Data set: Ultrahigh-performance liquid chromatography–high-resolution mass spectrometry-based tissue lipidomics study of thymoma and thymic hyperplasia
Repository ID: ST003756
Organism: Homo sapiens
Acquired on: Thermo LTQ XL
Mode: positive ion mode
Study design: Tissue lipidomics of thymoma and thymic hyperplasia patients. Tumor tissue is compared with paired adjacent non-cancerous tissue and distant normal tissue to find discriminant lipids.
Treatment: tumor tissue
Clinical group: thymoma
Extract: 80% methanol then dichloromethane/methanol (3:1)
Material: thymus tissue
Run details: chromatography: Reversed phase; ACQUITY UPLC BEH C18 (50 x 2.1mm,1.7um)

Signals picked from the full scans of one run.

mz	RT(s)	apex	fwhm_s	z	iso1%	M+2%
102.127	2	2.5e5	8	-	-	-
113.107	5	1.6e5	6	-	-	-
113.107	9	1.7e5	11	-	-	-
102.127	17	2.7e5	6	-	-	-
102.127	20	2.7e5	5	-	-	-
177.033	20	1.2e5	9	-	-	-
113.107	21	1.8e5	14	-	-	-
115.122	21	1.3e5	15	-	-	-
102.127	23	3.1e5	11	-	-	-
104.106	30	3.5e7	3	1	0	-
204.123	30	1.9e6	5	1	5	-
162.112	30	1.4e6	6	1	3	-
116.070	30	3.6e5	3	-	-	-
105.110	31	2.5e6	4	1	1	-
137.070	31	8.5e5	5	-	-	-
138.906	31	1.2e5	4	-	-	-
104.106	32	5.4e7	4	1	0	-
352.154	32	1.1e6	5	1	11	-
294.939	32	9.7e5	6	-	-	-
226.951	32	8.6e5	7	-	-	-
430.912	32	7.1e5	4	1	3	-
261.131	32	6.9e5	4	1	5	-
362.925	32	6.8e5	5	-	-	-
352.897	32	6.6e5	4	-	-	-
305.157	32	5.4e5	4	1	5	-
284.910	32	5.4e5	5	-	-	-
216.922	32	5.2e5	6	-	-	-
358.201	32	4.8e5	6	1	11	-
349.182	32	2.1e5	4	1	11	-
162.148	32	1.6e5	5	-	-	-
393.208	32	1.4e5	4	-	-	-
169.985	32	1.2e5	6	-	-	-
274.881	32	1.2e5	5	-	-	-
158.964	33	7.2e6	4	1	1	-
132.101	33	2.0e6	5	1	3	-
130.159	33	1.4e6	4	1	2	-
275.212	33	1.4e6	5	1	12	-
199.990	33	1.2e6	5	1	1	-
356.185	33	1.0e6	4	1	10	-
217.104	33	3.7e5	4	-	-	-
155.054	33	2.8e5	4	-	-	-
368.870	33	1.5e5	5	-	-	-
136.048	33	1.5e5	4	-	-	-
446.885	33	1.4e5	5	-	-	-
126.021	33	1.2e5	9	-	-	-
102.127	34	3.0e6	3	-	-	-
174.938	34	1.3e6	7	-	-	-
130.159	34	1.3e6	5	1	2	-
218.211	34	1.2e6	5	1	5	-
188.175	34	6.5e5	7	1	5	-
262.237	34	5.1e5	4	1	7	-
112.086	34	4.4e5	5	-	-	-
114.066	34	4.1e5	7	-	-	-
310.912	34	3.0e5	5	-	-	-
104.106	35	2.7e7	5	1	11	-
490.279	35	1.2e6	4	1	14	-
448.232	35	1.1e6	4	1	11	-
118.086	35	1.1e6	10	1	3	-
116.070	35	6.8e5	7	1	3	-
166.086	35	6.0e5	7	1	5	-
290.269	35	5.1e5	4	1	6	-
137.045	35	3.1e5	6	-	-	-
516.329	35	2.0e5	4	1	25	-
121.974	35	1.3e5	5	-	-	-
273.167	35	1.2e5	4	-	-	-
425.136	35	6.8e6	5	1	22	2
409.162	35	3.5e6	4	1	18	1
811.309	35	1.7e6	4	1	30	6
246.243	35	1.2e6	5	1	9	-
100.075	35	4.6e5	7	-	-	-
476.262	35	2.2e5	4	1	18	-
147.076	35	2.1e5	6	-	-	-
106.950	35	1.5e5	6	-	-	-
242.925	35	1.3e5	5	-	-	-
404.207	36	6.4e6	6	1	22	1
839.341	36	3.0e6	4	1	34	5
518.310	36	1.3e6	5	1	13	2
387.180	36	9.1e5	5	1	10	-
823.362	36	1.2e5	5	1	52	-
453.167	37	5.4e6	6	1	21	2
437.193	37	2.4e6	7	1	15	1
132.101	37	2.1e6	9	-	-	-
682.426	37	2.7e5	4	1	40	-
148.060	37	2.1e5	11	-	-	-
867.372	38	1.6e6	5	1	37	8
660.444	38	2.9e5	6	1	28	7
175.119	38	2.0e5	12	-	-	-
274.257	38	1.9e5	6	1	17	-
274.262	38	1.8e5	8	-	-	-
432.238	39	1.4e7	7	1	26	2
415.211	39	2.0e6	6	1	13	1
710.459	39	1.1e6	4	1	28	6
362.326	39	7.0e5	5	1	11	-
296.255	39	2.4e5	5	-	-	-
851.394	39	1.4e5	6	1	44	22
274.274	40	7.4e7	7	1	18	1
318.300	40	5.0e6	6	1	17	1
688.479	40	3.9e6	5	1	35	4
846.438	40	1.5e5	4	1	55	-
230.248	41	1.3e6	6	1	10	-
644.450	41	3.4e5	5	1	27	7
147.112	41	2.3e5	13	-	-	-
304.299	42	6.2e5	5	1	10	-
274.282	42	5.0e5	8	1	20	-
274.291	42	1.6e5	8	1	26	-
460.269	42	4.6e6	11	1	27	2
286.310	42	3.6e5	6	1	11	-
316.284	42	1.7e5	5	1	10	-
104.106	43	4.8e6	5	-	-	-
256.263	43	2.0e5	5	1	9	-
272.259	44	1.3e6	5	1	11	-
390.357	44	3.0e5	4	1	14	-
130.158	44	1.5e5	6	-	-	-
346.331	45	1.7e6	5	1	17	-
616.176	45	1.2e6	5	1	26	3
302.305	46	4.1e6	5	1	18	1
132.101	46	6.4e5	7	-	-	-
118.086	46	4.7e5	10	-	-	-
500.276	46	3.9e5	5	1	13	-
104.106	47	4.8e6	5	-	-	-
318.240	47	4.5e5	4	1	9	-
280.263	47	2.2e5	6	1	12	-
343.331	47	2.1e5	5	1	13	-
532.382	47	1.6e5	4	1	23	5
320.255	47	1.5e5	5	1	9	-
114.066	47	1.4e5	9	-	-	-
296.258	48	1.6e6	5	1	18	1
341.316	48	8.0e5	4	1	14	-
488.357	48	4.6e5	4	1	12	-
548.273	48	4.1e5	4	1	17	-
568.338	48	4.0e5	4	1	19	-
405.260	48	3.0e5	4	1	14	-
449.286	48	2.6e5	5	1	15	-
493.312	48	1.7e5	5	-	-	-
368.425	49	7.1e6	5	1	27	2
526.292	49	4.9e6	4	1	28	1
566.320	49	8.9e5	4	1	17	-
400.305	49	7.7e5	4	1	12	-
444.331	49	6.5e5	4	1	15	-
389.111	49	2.3e5	4	-	-	-
544.339	50	1.6e7	6	1	31	5
524.274	50	2.1e6	6	1	21	1
356.279	50	4.1e5	4	1	11	-
494.324	50	3.3e5	5	1	15	-
1045.623	50	6.8e5	4	1	45	12
1027.576	50	3.1e5	4	1	53	-
1025.556	50	1.4e5	4	1	54	-
502.292	51	3.4e7	6	1	28	4
520.339	51	6.4e6	6	1	27	2
1003.580	51	3.7e6	5	1	49	8
570.354	51	8.3e5	6	1	22	3
1029.593	51	7.0e5	4	1	39	-
298.274	51	3.4e5	8	1	17	-
1021.622	51	2.2e5	5	1	45	15
111.510	51	2.0e5	4	-	-	-
300.289	52	7.9e5	5	1	18	-
374.362	52	3.5e5	5	1	13	-
979.576	52	2.5e5	5	1	44	-
298.346	52	1.2e5	4	1	13	-
528.307	53	6.1e6	6	1	28	-
478.292	53	3.0e6	6	1	24	-
330.336	53	1.9e6	5	1	18	-
400.377	53	2.0e5	4	1	11	-
550.288	53	1.7e5	5	1	26	-
546.353	54	1.7e6	5	1	25	3
356.352	54	7.6e5	4	1	17	-
524.296	54	1.5e5	4	1	17	-
504.306	55	1.8e6	4	1	24	2
400.341	55	5.1e5	4	1	13	-
572.370	56	2.7e6	5	1	28	2
426.357	56	3.3e5	4	1	21	-
1031.606	56	2.6e5	4	1	40	20
552.304	57	4.8e5	5	1	18	-
518.321	57	2.9e5	6	1	14	-
530.323	58	2.0e7	6	1	30	5
496.339	58	1.6e7	7	1	27	4
1059.640	58	8.5e5	4	1	45	11
1025.655	58	4.0e5	5	1	43	11
522.355	58	6.9e6	6	1	28	3
454.292	58	1.4e6	6	1	18	1
1009.625	59	9.6e5	4	1	40	9
975.638	59	1.6e5	4	1	49	16
480.308	60	1.3e7	6	1	26	3
959.607	60	3.3e5	5	1	34	10
548.369	60	1.9e5	5	1	23	-
326.378	62	6.2e5	5	1	20	-
506.323	62	5.4e5	5	1	18	3
402.393	62	1.7e5	5	1	13	-
556.337	62	1.2e5	5	1	21	-
104.106	63	8.6e5	4	1	4	-
280.263	64	3.2e6	7	1	19	1
358.367	64	1.9e6	6	1	23	1
559.519	64	1.8e6	6	1	33	4
297.290	64	5.5e5	7	1	16	-
302.245	64	5.4e5	5	1	13	-
104.106	66	7.9e5	14	1	4	-
532.338	66	5.9e5	7	1	18	2
482.359	66	2.3e5	6	1	16	2
526.312	67	2.7e5	6	1	11	-
172.115	67	2.4e5	6	1	5	-
377.210	67	2.0e5	6	1	10	6
508.374	67	2.0e5	6	1	13	-
382.440	67	1.4e5	5	1	13	-
102.127	68	1.6e5	14	-	-	-
558.354	69	4.9e5	6	1	21	3
432.237	69	2.6e5	8	1	17	-
460.268	69	2.5e5	5	1	15	-
270.315	69	1.5e5	7	1	11	-
354.311	70	5.4e5	7	1	19	-
376.293	71	2.4e5	8	1	11	-
537.534	72	6.0e5	5	1	29	3
256.263	72	4.4e5	6	1	15	-
508.339	73	5.1e5	7	1	16	2
524.370	74	4.7e6	7	1	28	4
104.106	74	7.5e5	5	-	-	-
563.550	76	9.0e6	7	1	40	8
282.279	76	6.6e6	10	1	20	1
304.261	76	1.8e6	9	1	17	1
299.305	76	1.0e6	9	1	18	1
585.532	76	7.4e5	8	1	31	4
105.042	76	1.6e5	9	-	-	-
482.323	79	9.4e5	8	1	23	2
534.354	79	1.4e5	8	1	20	-
344.261	79	1.3e5	6	1	12	-
104.106	84	3.5e5	5	-	-	-
102.127	85	1.6e5	7	-	-	-
426.466	90	1.4e5	6	1	17	-
113.107	93	1.3e5	7	-	-	-
113.107	96	1.3e5	4	-	-	-
102.127	99	2.1e5	6	1	6	-
102.127	101	2.2e5	14	-	-	-
567.581	106	5.2e5	6	1	36	3
593.597	108	1.6e6	7	1	42	6
284.294	108	7.3e5	8	1	17	1
536.370	108	1.6e5	6	1	18	-
310.310	109	1.9e6	8	1	21	1
327.336	109	3.5e5	8	1	18	-
283.274	109	1.8e5	7	1	12	-
332.292	109	1.8e5	6	1	14	-
619.613	110	2.2e6	8	1	45	8
391.284	111	3.4e5	9	1	20	1
456.440	114	8.8e5	8	1	28	2
436.341	114	1.3e5	8	1	18	2
102.127	123	1.6e5	5	-	-	-
368.424	125	1.9e5	9	1	20	-
113.107	130	1.6e5	7	-	-	-
102.127	137	2.3e5	21	-	-	-
431.178	137	1.7e5	8	1	18	-
177.033	137	1.2e5	27	-	-	-
113.107	140	1.6e5	9	-	-	-
102.127	149	2.4e5	10	-	-	-
115.122	149	1.2e5	44	-	-	-
102.127	151	2.3e5	4	-	-	-
113.107	151	1.5e5	7	1	6	-
113.107	158	1.6e5	20	-	-	-
102.127	161	2.4e5	12	-	-	-
102.127	167	2.3e5	21	-	-	-
675.676	176	1.6e6	8	1	50	10
338.341	176	1.2e6	10	1	23	2
649.660	176	3.1e5	9	1	39	5
355.368	176	1.7e5	10	1	18	1
484.471	177	6.7e5	20	1	31	2
113.107	183	1.7e5	24	-	-	-
102.127	187	2.3e5	10	-	-	-
115.122	188	1.2e5	22	-	-	-
113.107	190	1.7e5	12	-	-	-
670.467	192	2.9e5	9	1	38	6
102.127	194	2.3e5	6	-	-	-
493.349	203	1.2e5	11	1	19	2
516.425	204	6.2e6	15	1	32	6
488.394	204	5.0e6	11	1	30	5
113.107	206	1.3e5	4	-	-	-
102.127	212	2.1e5	7	-	-	-
462.393	215	2.1e5	10	1	22	2
113.107	217	1.6e5	14	-	-	-
102.127	218	2.2e5	7	-	-	-
102.127	224	2.5e5	10	-	-	-
177.033	232	1.2e5	19	1	3	-
102.127	233	2.5e5	7	-	-	-
113.107	233	1.7e5	17	-	-	-
102.127	235	2.5e5	17	-	-	-
698.499	240	3.8e5	9	1	44	5
670.467	240	1.4e5	8	1	30	4
113.107	247	1.4e5	5	-	-	-
530.440	249	1.2e5	8	1	20	3
429.372	250	1.4e6	9	1	33	3
556.529	250	3.6e5	8	1	34	3
447.382	250	1.3e5	8	1	7	12
492.440	250	1.3e5	10	1	16	2
476.409	255	2.8e6	9	1	33	5
431.351	255	2.2e6	8	1	31	3
504.440	255	2.3e5	8	1	25	2
102.127	260	2.4e5	18	-	-	-
102.127	264	2.3e5	4	-	-	-
113.107	265	1.5e5	12	-	-	-
512.503	266	8.3e6	10	1	35	6
538.518	273	9.0e5	11	1	35	4
462.145	275	1.9e5	12	1	25	11
113.107	277	1.6e5	12	-	-	-
102.127	278	2.7e5	17	-	-	-
102.127	280	2.5e5	3	-	-	-
698.498	280	2.3e5	7	1	33	5
102.127	286	1.7e5	6	-	-	-
516.426	288	1.2e7	9	1	33	6
544.456	288	1.0e7	13	1	35	7
521.379	288	1.9e5	10	1	19	3
102.127	293	1.8e5	5	-	-	-
675.544	298	2.0e6	11	1	41	8
102.127	301	2.3e5	13	-	-	-
113.107	301	1.3e5	10	-	-	-
701.559	308	3.8e6	11	1	44	10
754.538	311	6.7e5	9	1	45	6
113.107	312	1.3e5	4	-	-	-
830.570	313	8.7e5	11	1	51	9
102.127	313	2.2e5	7	-	-	-
726.530	320	1.9e5	6	1	32	6
1153.719	322	1.6e5	5	1	56	14
113.107	322	1.3e5	4	-	-	-
774.564	323	2.1e5	7	1	32	5
102.127	324	2.9e5	5	1	5	-
826.595	325	2.6e5	8	1	35	5
730.539	326	3.3e6	8	1	45	10
558.472	326	1.8e5	5	1	18	3
113.107	326	1.5e5	7	-	-	-
530.440	328	1.5e5	6	1	20	3
177.033	329	2.3e5	6	1	3	-
369.351	331	1.5e5	9	1	18	-
237.091	332	3.5e5	14	1	6	-
311.013	332	2.3e5	16	1	5	-
177.033	333	2.5e5	9	-	-	-
806.570	334	1.3e7	12	1	52	14
756.554	334	3.5e6	27	1	47	10
121.122	334	1.3e5	58	1	5	-
584.560	336	1.3e5	9	1	28	7
832.583	337	3.0e5	9	1	40	-
780.554	340	5.2e6	10	1	48	-
102.127	342	3.0e5	14	1	5	-
689.559	343	3.1e6	11	1	44	9
113.107	343	1.4e5	45	-	-	-
876.560	348	5.7e5	10	1	36	7
782.570	351	1.3e7	10	1	48	13
902.576	351	1.2e6	9	1	45	8
832.585	355	1.0e6	11	1	47	9
102.127	355	1.8e5	5	-	-	-
764.523	356	6.2e5	10	1	43	7
768.554	356	4.0e5	11	1	34	6
540.534	358	6.8e6	11	1	38	7
852.558	360	1.6e5	10	1	37	8
102.127	364	2.1e5	9	-	-	-
719.570	365	2.5e6	12	1	44	9
536.165	365	1.1e6	13	1	49	29
878.574	366	1.9e5	9	1	35	9
240.268	369	3.4e5	9	1	12	-
283.299	369	1.2e5	9	1	16	-
102.127	370	1.7e5	7	-	-	-
544.457	374	7.9e6	10	1	35	7
572.488	374	6.8e6	16	1	37	7
809.587	374	9.8e5	11	1	13	2
744.555	374	6.8e5	11	1	34	4
740.522	374	2.4e5	11	-	-	-
806.571	378	7.9e6	11	1	51	-
102.127	380	1.7e5	8	-	-	-
770.569	382	2.0e5	11	1	30	8
832.585	383	8.5e5	11	1	47	7
858.601	383	7.1e5	9	1	46	8
102.127	384	1.9e5	13	-	-	-
792.590	386	3.2e5	9	1	34	6
750.563	391	2.3e5	7	1	28	4
703.615	395	1.7e5	11	1	30	14
703.544	395	1.6e5	10	1	64	6
703.602	396	2.3e5	5	1	41	10
704.598	396	1.1e5	14	1	20	5
703.525	397	1.1e5	9	-	-	-
703.576	398	3.7e7	16	1	43	11
706.538	398	2.2e6	13	1	35	3
776.578	401	1.2e5	8	1	34	8
703.514	403	1.3e5	12	1	41	10
703.605	404	2.1e5	10	-	-	-
764.523	405	3.4e5	9	1	36	5
862.621	405	1.2e5	12	1	51	15
732.554	407	5.2e6	23	1	44	9
782.596	407	3.7e5	12	-	-	-
782.571	409	5.3e7	14	1	50	13
729.590	409	1.0e6	13	1	35	6
783.601	410	2.1e5	10	1	28	-
782.541	411	3.5e5	13	1	52	13
783.537	411	1.7e5	12	1	26	8
790.534	412	1.2e5	13	1	41	14
808.628	414	1.2e5	6	1	51	13
808.553	415	1.4e5	14	1	55	17
782.528	415	1.7e5	15	-	-	-
808.585	416	2.3e7	13	1	51	14
808.615	418	1.3e5	12	-	-	-
834.600	426	1.7e6	13	1	44	8
758.521	426	1.7e5	17	-	-	-
168.462	426	1.5e5	4	-	-	-
758.510	427	1.4e5	14	1	49	17
758.600	428	3.8e5	12	1	45	11
758.635	428	1.5e5	19	1	49	20
758.659	428	1.2e5	15	1	41	16
